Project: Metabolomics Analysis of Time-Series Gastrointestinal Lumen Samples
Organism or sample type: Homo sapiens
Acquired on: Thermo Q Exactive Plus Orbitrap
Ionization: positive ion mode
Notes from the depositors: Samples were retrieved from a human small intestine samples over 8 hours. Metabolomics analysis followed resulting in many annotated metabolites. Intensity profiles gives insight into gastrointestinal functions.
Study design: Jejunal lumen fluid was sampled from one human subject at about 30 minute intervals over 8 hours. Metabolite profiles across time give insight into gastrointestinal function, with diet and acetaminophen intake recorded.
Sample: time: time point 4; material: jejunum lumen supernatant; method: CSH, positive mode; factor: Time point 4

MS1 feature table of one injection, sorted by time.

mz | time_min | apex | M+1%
341.3176 | 6.34 | 1.8e5 | -
217.1056 | 6.34 | 1.7e5 | -
214.1443 | 6.34 | 4.7e5 | -
142.0043 | 6.34 | 3.8e5 | -
214.0642 | 6.34 | 1.3e5 | -
359.3282 | 6.35 | 1.0e5 | -
814.6348 | 6.36 | 3.6e5 | 73
449.3389 | 6.36 | 3.4e5 | 30
274.2752 | 6.36 | 3.1e5 | 26
900.4963 | 6.36 | 3.0e5 | -
343.3332 | 6.36 | 2.4e5 | -
450.3595 | 6.36 | 1.8e5 | -
833.5119 | 6.36 | 1.6e5 | -
968.4855 | 6.36 | 1.5e5 | 36
422.3280 | 6.36 | 1.3e5 | -
564.5009 | 6.36 | 1.2e5 | -
160.0150 | 6.36 | 1.1e5 | -
579.5368 | 6.37 | 1.4e5 | -
822.4784 | 6.37 | 1.3e5 | 67
214.0559 | 6.37 | 1.1e5 | -
195.1864 | 6.37 | 1.0e5 | -
259.1483 | 6.37 | 4.6e5 | -
236.1685 | 6.37 | 1.9e5 | -
350.2554 | 6.37 | 1.7e5 | -
159.0272 | 6.37 | 1.3e5 | -
832.5082 | 6.38 | 3.7e5 | -
416.3747 | 6.38 | 1.2e5 | -
158.0199 | 6.39 | 1.1e5 | -
383.3647 | 6.40 | 1.1e5 | -
588.5349 | 6.41 | 4.7e5 | 31
438.3500 | 6.41 | 3.2e5 | -
566.5532 | 6.41 | 3.0e5 | 43
158.0351 | 6.41 | 1.2e5 | -
761.6555 | 6.41 | 1.1e5 | -
130.1617 | 6.42 | 1.3e5 | -
294.2439 | 6.44 | 1.3e5 | -
196.2200 | 6.44 | 1.1e5 | -
131.1629 | 6.46 | 7.4e5 | -
214.1467 | 6.46 | 6.8e5 | -
556.8629 | 6.46 | 1.1e5 | -
469.3307 | 6.46 | 1.0e5 | -
214.1200 | 6.47 | 1.6e5 | -
214.0645 | 6.47 | 1.5e5 | -
214.0310 | 6.47 | 6.3e5 | -
336.2521 | 6.49 | 2.2e5 | -
217.1055 | 6.50 | 2.1e5 | -
214.0352 | 6.50 | 6.6e5 | -
773.6556 | 6.51 | 1.7e5 | 30
237.0771 | 6.51 | 1.2e5 | -
298.2753 | 6.52 | 1.3e5 | -
524.8455 | 6.52 | 1.0e5 | -
135.1021 | 6.53 | 5.3e5 | -
398.8991 | 6.53 | 1.5e5 | -
600.5221 | 6.54 | 2.1e5 | -
605.4771 | 6.55 | 1.8e5 | -
252.0467 | 6.57 | 2.2e5 | -
214.1165 | 6.57 | 1.4e5 | -
302.1416 | 6.57 | 1.2e5 | -
198.1962 | 6.57 | 1.2e5 | -
297.2631 | 6.57 | 1.2e5 | -
803.5468 | 6.58 | 4.1e5 | 58
598.8503 | 6.58 | 1.9e5 | -
852.6564 | 6.58 | 1.4e5 | -
799.6713 | 6.58 | 1.1e5 | -
414.8697 | 6.59 | 1.4e5 | -
436.3291 | 6.59 | 1.3e5 | -
334.2364 | 6.59 | 1.2e5 | -
556.8622 | 6.59 | 1.1e5 | -
214.0631 | 6.60 | 2.0e5 | -
196.1805 | 6.60 | 1.7e5 | -
158.0197 | 6.62 | 1.2e5 | -
140.9977 | 6.62 | 1.1e5 | -
128.9540 | 6.62 | 1.0e5 | -
478.8451 | 6.62 | 1.1e5 | -
214.0355 | 6.63 | 5.1e5 | -
624.2388 | 6.63 | 1.2e5 | -
214.1494 | 6.64 | 6.3e5 | -
288.9231 | 6.64 | 5.7e5 | -
135.1020 | 6.64 | 5.7e5 | 7
220.9351 | 6.64 | 2.4e5 | -
587.5511 | 6.65 | 4.6e5 | 45
610.6272 | 6.65 | 3.6e5 | 48
666.6900 | 6.65 | 3.6e5 | 52
569.4353 | 6.65 | 1.4e5 | -
218.1522 | 6.65 | 1.1e5 | -
214.0305 | 6.66 | 5.1e5 | -
652.6741 | 6.66 | 3.6e5 | -
553.4615 | 6.66 | 1.2e5 | -
214.1456 | 6.67 | 6.2e5 | -
214.0665 | 6.67 | 1.4e5 | -
653.6773 | 6.68 | 1.8e5 | -
210.0591 | 6.69 | 1.2e5 | -
198.1960 | 6.70 | 1.2e5 | -
130.1619 | 6.71 | 1.3e5 | -
196.1620 | 6.72 | 2.1e5 | -
302.1417 | 6.72 | 1.1e5 | -
196.1806 | 6.73 | 1.6e5 | -
213.2285 | 6.74 | 1.7e5 | -
214.9578 | 6.74 | 1.6e5 | -
346.8821 | 6.74 | 1.4e5 | -
159.0272 | 6.74 | 1.3e5 | -
197.1683 | 6.74 | 1.1e5 | -
239.2255 | 6.75 | 2.0e5 | -
679.4334 | 6.75 | 1.8e5 | 49
717.3890 | 6.75 | 1.2e5 | 63
356.9107 | 6.76 | 2.9e5 | -
304.2623 | 6.76 | 1.1e5 | -
258.1507 | 6.76 | 1.6e5 | -
173.0792 | 6.77 | 1.5e5 | -
724.4902 | 6.77 | 1.4e5 | -
158.0351 | 6.77 | 1.2e5 | -
195.1866 | 6.78 | 1.4e5 | -
278.8944 | 6.78 | 1.6e5 | -
237.0771 | 6.78 | 1.3e5 | -
214.0361 | 6.80 | 4.6e5 | -
214.1095 | 6.80 | 2.7e5 | -
994.7205 | 6.80 | 1.1e5 | -
214.0337 | 6.81 | 7.0e5 | -
214.1061 | 6.82 | 4.8e5 | -
196.1191 | 6.82 | 1.0e5 | -
835.6685 | 6.82 | 1.3e5 | 62
813.6878 | 6.83 | 6.5e5 | 56
220.0518 | 6.83 | 1.4e5 | -
159.0272 | 6.83 | 1.3e5 | -
809.6540 | 6.83 | 1.3e5 | -
214.0299 | 6.84 | 5.3e5 | -
142.0043 | 6.84 | 3.8e5 | -
158.0198 | 6.84 | 1.1e5 | -
214.0645 | 6.85 | 1.5e5 | -
214.1203 | 6.85 | 1.2e5 | -
750.5609 | 6.86 | 1.6e5 | -
130.1621 | 6.86 | 1.3e5 | -
196.1802 | 6.87 | 1.9e5 | -
215.1058 | 6.87 | 1.1e5 | -
196.1204 | 6.87 | 1.1e5 | -
604.5689 | 6.89 | 6.9e5 | 58
575.5170 | 6.89 | 6.6e5 | -
562.5218 | 6.89 | 4.0e5 | 36
1083.9336 | 6.89 | 2.5e5 | 57
548.2743 | 6.89 | 1.3e5 | -
144.1317 | 6.89 | 1.3e5 | -
492.4403 | 6.89 | 1.1e5 | -
219.1761 | 6.89 | 1.1e5 | -
137.1238 | 6.90 | 4.8e5 | -
137.1272 | 6.90 | 3.0e5 | -
590.5530 | 6.90 | 2.0e5 | 30
205.1233 | 6.90 | 1.2e5 | -
137.3779 | 6.90 | 1.2e5 | -
149.0603 | 6.91 | 3.1e5 | -
137.3747 | 6.91 | 1.8e5 | -
195.1866 | 6.91 | 1.2e5 | -
163.1125 | 6.92 | 2.3e5 | -
214.0679 | 6.92 | 1.7e5 | -
181.1705 | 6.92 | 1.2e5 | -
943.7406 | 6.93 | 3.9e5 | 66
822.6461 | 6.93 | 2.9e5 | 42
589.5330 | 6.93 | 2.5e5 | -
844.6905 | 6.93 | 2.4e5 | 74
800.6642 | 6.93 | 1.7e5 | -
764.5766 | 6.93 | 1.4e5 | -
354.8958 | 6.93 | 1.2e5 | -
214.0311 | 6.95 | 5.8e5 | -
214.1451 | 6.96 | 6.2e5 | -
591.4982 | 6.96 | 4.4e5 | -
866.6730 | 6.96 | 3.6e5 | 49
214.0376 | 6.96 | 2.3e5 | -
198.1966 | 6.97 | 1.3e5 | -
304.1797 | 6.97 | 1.1e5 | -
196.1620 | 6.98 | 1.1e5 | -
592.5018 | 6.98 | 1.4e5 | -
556.8623 | 6.98 | 1.2e5 | -
294.2441 | 6.99 | 1.4e5 | -
422.3280 | 7.01 | 1.4e5 | -
701.6837 | 7.01 | 1.4e5 | 37
687.6682 | 7.01 | 1.1e5 | -
196.1807 | 7.02 | 1.7e5 | -
582.5524 | 7.02 | 1.1e5 | -
213.2331 | 7.02 | 1.1e5 | -
638.5194 | 7.02 | 7.9e5 | 38
1012.8243 | 7.02 | 2.5e5 | 71
621.5389 | 7.02 | 2.1e5 | -
214.0645 | 7.02 | 1.8e5 | -
1222.0993 | 7.02 | 1.1e5 | -
131.1634 | 7.03 | 6.5e5 | -
645.6217 | 7.03 | 3.9e5 | 45
124.0874 | 7.03 | 1.1e5 | -
180.1602 | 7.04 | 1.3e5 | -
158.0199 | 7.04 | 1.2e5 | -
197.1682 | 7.04 | 1.2e5 | -
352.2474 | 7.04 | 1.1e5 | -
172.1339 | 7.05 | 1.2e5 | -
227.2074 | 7.05 | 1.1e5 | -
214.1095 | 7.06 | 2.4e5 | -
214.0662 | 7.06 | 1.7e5 | -
399.3959 | 7.07 | 1.1e5 | -
596.5996 | 7.08 | 2.5e5 | 41
214.1061 | 7.08 | 4.8e5 | -
643.5297 | 7.09 | 1.6e5 | 31
196.1807 | 7.09 | 1.5e5 | -
214.1485 | 7.10 | 7.5e5 | 11
